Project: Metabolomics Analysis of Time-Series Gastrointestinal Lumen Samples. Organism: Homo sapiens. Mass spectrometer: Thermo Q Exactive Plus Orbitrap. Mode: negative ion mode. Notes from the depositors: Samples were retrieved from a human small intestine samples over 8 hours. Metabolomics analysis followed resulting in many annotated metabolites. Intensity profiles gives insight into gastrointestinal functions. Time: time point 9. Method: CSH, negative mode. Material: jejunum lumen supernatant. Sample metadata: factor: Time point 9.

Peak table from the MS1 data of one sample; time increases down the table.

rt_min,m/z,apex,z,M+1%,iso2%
6.34,359.1526,1.1e5,-,-,-
6.35,232.9781,1.8e5,-,-,-
6.35,678.4935,1.7e5,-,-,-
6.35,687.5195,1.2e5,-,-,-
6.35,917.0155,1.5e5,-,-,-
6.36,679.4881,1.6e5,-,-,-
6.37,701.5346,4.2e5,1,47,-
6.37,677.4904,3.5e5,-,-,-
6.37,628.5463,1.8e5,-,-,-
6.37,409.2432,1.2e5,-,-,-
6.37,637.5027,1.1e5,-,-,-
6.37,434.3371,1.1e5,-,-,-
6.38,651.5190,7.8e5,1,53,-
6.38,627.4745,4.4e5,1,50,32
6.38,545.5376,3.0e5,-,-,-
6.38,600.5113,2.8e5,1,42,21
6.38,469.2643,2.1e5,-,-,-
6.38,642.5314,1.8e5,-,-,-
6.39,135.0341,2.5e5,-,-,-
6.39,414.8858,1.2e5,-,-,-
6.39,227.2006,1.1e5,-,-,-
6.41,933.0286,1.1e5,2,94,-
6.41,499.4145,1.1e5,-,-,-
6.41,300.9113,1.1e5,-,-,-
6.41,213.0198,1.6e5,-,-,-
6.41,140.9847,1.1e5,-,-,-
6.41,137.0259,1.1e5,-,-,-
6.42,310.9012,1.8e5,-,-,-
6.44,440.9964,1.1e5,-,-,-
6.44,455.0125,8.9e4,-,-,-
6.44,146.9643,8.0e4,-,-,-
6.48,116.9709,1.6e5,-,-,-
6.48,218.9624,1.0e5,-,-,-
6.49,396.9293,1.6e5,-,-,-
6.49,370.2427,1.3e5,-,-,-
6.49,129.0905,1.1e5,-,-,-
6.49,279.2319,3.2e5,-,-,-
6.49,680.5091,3.1e5,1,42,-
6.49,393.2832,2.3e5,-,-,-
6.49,358.9450,1.1e5,-,-,-
6.49,861.4990,1.1e5,-,-,-
6.50,491.3579,5.8e5,1,35,-
6.50,304.2112,1.8e5,-,-,-
6.50,316.1030,1.3e5,-,-,-
6.50,126.0908,1.1e5,-,-,-
6.51,439.2822,1.9e5,-,-,-
6.51,483.3265,1.8e5,-,-,-
6.51,482.3319,1.6e5,-,-,-
6.51,230.0479,1.5e5,-,-,-
6.51,507.3732,1.4e5,-,-,-
6.51,334.1056,1.3e5,-,-,-
6.51,215.0811,1.1e5,-,-,-
6.51,449.3111,2.9e5,1,17,-
6.53,146.0232,1.4e5,-,-,-
6.53,240.9446,8.5e4,-,-,-
6.53,115.9191,1.3e5,-,-,-
6.54,269.2480,1.0e5,-,-,-
6.54,212.0466,1.9e5,-,-,-
6.56,116.9269,1.4e5,-,-,-
6.57,215.0811,7.5e4,-,-,-
6.57,114.9347,9.9e4,-,-,-
6.58,212.0996,1.7e5,-,-,-
6.59,370.8672,8.1e4,-,-,-
6.59,212.0959,3.0e5,-,-,-
6.60,530.4645,3.5e5,-,-,-
6.60,276.9419,1.3e5,-,-,-
6.60,816.6556,1.1e5,-,-,-
6.60,626.5461,1.1e5,-,-,-
6.60,876.6767,9.9e4,-,-,-
6.60,240.9445,9.3e4,-,-,-
6.61,599.5275,4.9e5,1,35,48
6.61,623.5716,2.1e5,1,25,-
6.61,852.6315,1.4e5,1,72,-
6.61,269.2478,1.1e5,-,-,-
6.61,215.0810,9.9e4,-,-,-
6.61,565.4375,9.4e4,-,-,-
6.61,212.0207,7.9e5,-,-,-
6.61,213.0888,1.8e5,-,-,-
6.61,344.9783,1.0e5,-,-,-
6.62,529.4610,8.3e5,-,-,-
6.62,146.9644,9.8e4,-,-,-
6.62,212.0480,2.1e5,-,-,-
6.63,212.1341,7.2e5,-,-,-
6.63,404.8960,1.3e5,-,-,-
6.64,212.0516,2.2e5,-,-,-
6.64,211.0660,1.0e5,-,-,-
6.64,213.0185,1.3e5,-,-,-
6.64,215.0813,1.2e5,-,-,-
6.67,924.0247,1.6e5,2,84,-
6.68,344.9293,1.4e5,-,-,-
6.69,423.4196,6.1e5,1,34,-
6.69,121.0279,1.1e5,-,-,-
6.69,925.0275,9.8e4,-,-,-
6.70,665.5348,1.9e5,-,-,-
6.71,284.9897,1.0e5,-,-,-
6.71,140.9848,9.1e4,-,-,-
6.72,641.4905,1.2e5,-,-,-
6.72,240.9446,1.1e5,-,-,-
6.75,213.0192,1.6e5,-,-,-
6.75,291.0431,9.8e4,-,-,-
